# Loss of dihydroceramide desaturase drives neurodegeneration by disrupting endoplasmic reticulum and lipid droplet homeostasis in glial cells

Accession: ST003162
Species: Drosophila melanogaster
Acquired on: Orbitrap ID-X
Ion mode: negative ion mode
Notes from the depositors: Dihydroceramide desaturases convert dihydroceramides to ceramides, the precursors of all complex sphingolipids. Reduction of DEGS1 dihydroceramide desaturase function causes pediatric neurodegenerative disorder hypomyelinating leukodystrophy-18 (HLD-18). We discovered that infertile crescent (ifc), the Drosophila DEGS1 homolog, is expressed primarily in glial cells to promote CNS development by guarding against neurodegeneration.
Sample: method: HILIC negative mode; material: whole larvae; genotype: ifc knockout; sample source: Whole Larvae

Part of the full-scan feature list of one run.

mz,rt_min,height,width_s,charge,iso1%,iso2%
87.009,4.52,1.6e5,2,-,-,-
116.929,4.52,4.2e4,5,-,-,-
141.021,4.53,2.4e4,4,-,-,-
132.929,4.53,2.0e4,53,-,-,-
130.041,4.53,1.2e4,2,-,-,-
116.934,4.54,1.8e4,50,-,-,-
130.931,4.55,4.3e4,10,-,-,-
125.899,4.55,1.4e4,19,-,-,-
173.489,4.55,1.3e4,2,-,-,-
135.945,4.56,7.6e4,4,-,-,-
273.121,4.56,2.1e4,9,1,9,-
178.051,4.56,9.0e4,3,-,-,-
115.004,4.57,1.1e5,2,-,-,-
141.021,4.57,2.7e4,21,-,-,-
243.146,4.57,1.5e4,11,-,-,-
470.062,4.57,1.3e4,5,-,-,-
117.075,4.58,1.9e5,7,-,-,-
90.010,4.58,2.5e4,2,-,-,-
123.902,4.60,4.6e4,29,-,-,-
125.900,4.60,2.2e4,19,-,-,-
74.025,4.60,2.2e4,11,-,-,-
159.066,4.61,1.7e4,10,-,-,-
91.022,4.62,8.5e4,3,-,-,-
99.020,4.62,6.0e4,1,-,-,-
470.062,4.62,1.7e4,4,1,17,-
128.072,4.62,1.2e4,9,-,-,-
135.945,4.63,7.7e4,17,-,-,-
294.029,4.63,2.7e4,10,1,12,-
112.052,4.64,5.2e4,12,-,-,-
120.012,4.64,1.9e4,13,-,-,-
784.153,4.65,7.2e4,8,1,26,9
363.073,4.65,5.1e4,9,1,14,-
101.024,4.65,4.9e4,4,-,-,-
113.024,4.65,4.6e4,4,-,-,-
391.571,4.65,4.1e4,5,2,36,-
76.970,4.65,6.6e4,4,-,-,-
211.084,4.65,2.6e4,9,1,14,-
173.489,4.66,1.5e4,6,-,-,-
178.051,4.68,9.9e4,9,-,-,-
391.572,4.68,4.7e4,2,-,-,-
71.014,4.68,3.5e4,5,-,-,-
78.959,4.68,2.0e4,3,-,-,-
173.488,4.68,1.6e4,7,-,-,-
362.077,4.68,1.3e4,7,-,-,-
147.030,4.69,8.2e4,38,-,-,-
363.074,4.69,4.3e4,6,-,-,-
176.056,4.69,2.8e4,8,-,-,-
179.056,4.69,2.4e4,5,-,-,-
101.024,4.70,8.2e4,4,-,-,-
142.051,4.70,1.8e4,19,-,-,-
113.024,4.72,7.6e4,7,1,7,-
178.037,4.72,3.6e4,9,-,-,-
97.041,4.72,3.0e4,3,-,-,-
131.035,4.72,2.2e4,15,-,-,-
146.046,4.73,1.3e4,12,-,-,-
367.105,4.74,1.9e5,6,1,9,-
129.019,4.74,7.8e4,20,-,-,-
143.035,4.74,5.7e4,15,-,-,-
366.109,4.74,3.9e4,9,-,-,-
125.024,4.74,1.3e4,18,-,-,-
283.030,4.74,1.3e4,8,-,-,-
94.982,4.74,1.2e4,5,-,-,-
101.024,4.74,8.5e4,9,-,-,-
217.030,4.74,2.8e4,8,-,-,-
383.101,4.75,3.9e4,5,1,23,-
368.107,4.75,1.8e4,5,1,34,-
71.014,4.76,4.6e4,9,-,-,-
116.928,4.76,3.4e4,7,-,-,-
291.049,4.77,2.0e4,8,-,-,-
215.033,4.77,9.6e4,7,1,5,-
134.895,4.77,2.7e4,2,-,-,-
267.074,4.77,2.6e4,2,-,-,-
194.082,4.77,1.9e4,2,-,-,-
132.868,4.77,1.2e4,2,-,-,-
114.936,4.78,2.4e4,6,-,-,-
88.040,4.79,6.4e4,5,-,-,-
98.025,4.79,2.2e4,4,-,-,-
383.100,4.80,6.4e4,7,1,13,-
281.088,4.80,6.4e4,9,-,-,-
196.054,4.80,4.0e4,9,-,-,-
269.029,4.80,2.5e4,5,-,-,-
97.004,4.80,2.4e4,8,-,-,-
202.083,4.80,2.2e4,9,-,-,-
201.088,4.80,1.4e4,9,-,-,-
382.104,4.80,1.4e4,6,-,-,-
147.030,4.81,8.5e4,5,-,-,-
231.099,4.81,3.7e4,10,-,-,-
337.062,4.81,1.7e4,2,-,-,-
78.959,4.81,1.1e5,11,-,-,-
91.022,4.82,7.7e4,9,-,-,-
98.025,4.84,2.6e4,5,-,-,-
114.936,4.85,2.4e4,4,-,-,-
157.052,4.85,1.6e4,4,-,-,-
89.025,4.86,1.5e5,3,-,-,-
116.928,4.87,3.6e4,13,-,-,-
359.157,4.87,2.8e4,9,1,19,-
256.060,4.87,1.8e4,12,-,-,-
440.129,4.87,1.2e4,5,-,-,-
91.030,4.88,4.2e4,5,-,-,-
283.078,4.88,1.8e4,9,-,-,-
